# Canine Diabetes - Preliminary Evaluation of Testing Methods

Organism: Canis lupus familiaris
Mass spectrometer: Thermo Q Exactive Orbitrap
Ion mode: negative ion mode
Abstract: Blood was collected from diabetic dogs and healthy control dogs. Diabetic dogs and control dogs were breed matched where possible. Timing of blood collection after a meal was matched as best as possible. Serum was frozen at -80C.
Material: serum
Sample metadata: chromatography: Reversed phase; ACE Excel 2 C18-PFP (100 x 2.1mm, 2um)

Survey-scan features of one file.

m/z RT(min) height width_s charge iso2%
319.2276 13.81 2.5e5 2 1 -
688.2932 13.82 1.1e5 3 1 16
684.3497 13.82 9.8e4 3 1 -
116.9620 13.86 9.3e4 7 - -
87.0083 13.87 1.6e5 77 - -
462.2991 13.87 7.5e4 4 1 -
92.0066 13.88 2.5e5 204 - -
313.2384 13.89 1.7e5 2 1 -
187.9418 13.89 1.1e5 63 - -
165.0407 13.90 5.9e5 2 - -
297.2432 13.90 1.1e5 2 1 -
362.8753 13.90 7.4e4 61 - -
622.3337 13.90 7.6e4 7 - -
626.2755 13.91 9.9e4 4 - -
92.0250 13.91 2.5e5 6 - -
387.2152 13.92 2.0e5 2 1 -
419.1531 13.92 8.2e4 2 1 21
92.0250 13.94 2.6e5 1 - -
91.0297 13.94 8.5e4 24 - -
466.2937 13.95 2.8e5 3 1 5
92.0250 13.95 2.6e5 11 - -
552.3670 13.95 4.5e5 4 1 -
116.8952 13.97 9.5e4 3 - -
99.9254 13.99 2.6e5 13 - -
592.3617 14.00 4.1e5 3 1 9
291.1602 14.00 1.1e5 5 1 -
116.9616 14.03 1.0e5 7 - -
804.5680 14.07 1.3e5 51 - -
626.2766 14.08 3.0e5 4 1 12
622.3336 14.08 2.1e5 3 1 9
544.3172 14.09 1.6e5 4 1 32
116.9620 14.10 1.0e5 3 - -
189.9314 14.11 1.9e5 62 - -
247.1701 14.12 8.0e4 2 1 -
299.2589 14.13 1.7e5 3 1 -
116.9619 14.13 1.1e5 2 - -
104.9536 14.15 1.0e5 41 - -
361.2051 14.16 1.5e5 2 - -
120.9965 14.16 9.9e4 2 - -
116.9619 14.17 1.1e5 2 1 -
